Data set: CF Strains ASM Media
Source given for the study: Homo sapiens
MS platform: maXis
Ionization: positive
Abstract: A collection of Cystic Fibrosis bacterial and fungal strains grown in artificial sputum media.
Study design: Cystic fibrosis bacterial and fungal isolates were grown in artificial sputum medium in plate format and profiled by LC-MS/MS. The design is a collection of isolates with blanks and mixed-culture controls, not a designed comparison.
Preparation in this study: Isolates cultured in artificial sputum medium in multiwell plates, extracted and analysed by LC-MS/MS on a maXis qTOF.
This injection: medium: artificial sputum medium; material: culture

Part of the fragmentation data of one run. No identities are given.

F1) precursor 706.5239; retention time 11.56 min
- 87.047/0.22
- 184.074/1.00
- 193.119/0.16
- 243.053/0.15
- 267.947/0.17
- 330.191/0.16
- 563.499/0.19
- 577.432/0.16
- 669.424/0.16
- 706.529/0.38

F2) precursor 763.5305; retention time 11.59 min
- 184.075/1.00
- 185.076/0.25
- 239.097/0.29
- 240.088/0.26
- 299.062/0.29
- 300.068/0.25
- 359.033/0.25
- 361.028/0.32
- 761.502/0.24
- 763.528/0.56

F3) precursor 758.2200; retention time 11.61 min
- 147.063/0.21
- 149.042/0.17
- 167.056/0.21
- 184.073/1.00
- 299.059/0.40
- 300.066/0.19
- 301.055/0.19
- 359.029/0.64
- 429.092/0.27
- 503.103/0.28

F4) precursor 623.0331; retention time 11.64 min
- 289.941/0.29
- 290.954/0.30
- 413.974/0.37
- 457.986/0.36
- 477.991/0.40
- 540.005/1.00
- 558.010/0.60
- 619.368/0.44
- 620.369/0.47
- 623.033/0.81

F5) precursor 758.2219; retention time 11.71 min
- 149.045/0.38
- 184.073/1.00
- 221.085/0.26
- 281.051/0.38
- 299.063/0.89
- 300.062/0.39
- 355.071/0.47
- 359.031/0.61
- 415.040/0.57
- 429.086/0.41

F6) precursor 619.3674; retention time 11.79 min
- 99.995/0.09
- 147.114/0.12
- 194.126/0.09
- 262.251/0.15
- 264.270/0.12
- 520.009/0.09
- 523.010/0.11
- 540.006/0.12
- 558.016/0.14
- 619.365/1.00

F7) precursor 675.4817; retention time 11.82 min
- 131.033/0.70
- 233.167/0.59
- 274.277/0.60
- 291.212/0.92
- 292.197/0.61
- 321.091/0.60
- 531.367/0.60
- 562.365/0.61
- 672.486/0.61
- 675.483/1.00

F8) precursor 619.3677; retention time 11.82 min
- 262.246/0.20
- 263.282/0.21
- 264.269/0.41
- 282.282/0.60
- 283.283/0.24
- 558.014/0.25
- 573.355/0.24
- 608.084/0.28
- 616.578/0.34
- 619.364/1.00

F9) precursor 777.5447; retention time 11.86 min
- 194.095/0.16
- 391.259/0.40
- 521.390/0.16
- 575.422/0.20
- 693.989/0.18
- 717.517/0.20
- 719.546/0.23
- 721.469/0.22
- 775.536/0.63
- 777.547/1.00

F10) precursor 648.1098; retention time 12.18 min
- 87.048/0.21
- 261.209/0.21
- 264.268/1.00
- 282.278/0.55
- 331.754/0.21
- 467.815/0.19
- 587.498/0.20
- 630.614/0.28
- 632.627/0.20
- 645.613/0.23

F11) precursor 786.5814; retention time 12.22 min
- 87.046/0.15
- 109.121/0.14
- 113.109/0.17
- 125.000/0.14
- 184.073/0.69
- 281.115/0.13
- 600.441/0.20
- 674.473/0.17
- 749.022/0.17
- 786.584/1.00

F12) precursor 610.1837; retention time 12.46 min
- 167.055/0.25
- 221.086/0.41
- 239.094/0.40
- 281.051/0.25
- 285.010/0.56
- 299.063/0.62
- 300.061/0.25
- 355.070/1.00
- 356.071/0.37
- 418.994/0.25

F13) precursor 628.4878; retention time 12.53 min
- 128.000/0.09
- 185.115/0.10
- 205.135/0.09
- 560.499/1.00
- 561.499/0.41
- 562.510/0.16
- 563.507/0.08
- 569.511/0.11
- 585.398/0.10
- 625.327/0.11

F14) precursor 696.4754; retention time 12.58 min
- 158.962/0.08
- 277.175/0.07
- 312.297/0.09
- 495.323/0.08
- 560.500/1.00
- 560.585/0.13
- 561.366/0.08
- 561.499/0.20
- 669.917/0.08
- 694.625/0.18

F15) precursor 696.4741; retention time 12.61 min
- 253.071/0.12
- 309.143/0.13
- 312.318/0.14
- 353.258/0.13
- 538.586/0.14
- 560.504/1.00
- 561.508/0.90
- 561.601/0.13
- 591.508/0.12
- 694.522/0.13

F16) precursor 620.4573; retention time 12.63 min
- 109.099/0.19
- 251.165/0.20
- 264.270/0.22
- 282.275/0.19
- 540.010/0.19
- 560.500/1.00
- 561.499/0.17
- 562.516/0.20
- 617.487/0.18
- 618.581/0.19

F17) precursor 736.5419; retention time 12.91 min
- 145.997/0.49
- 164.010/0.52
- 575.505/0.43
- 576.505/0.42
- 607.389/0.40
- 608.393/0.46
- 663.459/1.00
- 685.435/0.72
- 686.432/0.46
- 687.433/0.66

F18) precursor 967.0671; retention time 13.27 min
- 205.100/0.14
- 253.144/0.12
- 302.272/0.14
- 632.538/0.14
- 639.212/0.15
- 780.562/0.17
- 825.787/0.14
- 901.383/0.13
- 922.009/1.00
- 923.023/0.12

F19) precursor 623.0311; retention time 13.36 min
- 188.100/0.25
- 289.945/0.24
- 353.968/0.23
- 414.015/0.26
- 455.989/0.22
- 477.983/0.29
- 540.003/0.59
- 540.121/0.23
- 541.002/0.24
- 623.037/1.00

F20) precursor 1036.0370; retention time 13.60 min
- 115.037/0.17
- 526.511/0.13
- 615.444/0.10
- 615.572/0.09
- 622.025/0.10
- 629.973/0.10
- 715.602/0.09
- 943.630/0.09
- 943.988/1.00
- 945.000/0.17

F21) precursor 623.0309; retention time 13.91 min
- 287.940/0.21
- 309.941/0.21
- 373.971/0.21
- 393.969/0.31
- 415.973/0.25
- 455.990/0.47
- 477.986/0.79
- 540.008/1.00
- 558.012/0.26
- 623.032/0.91
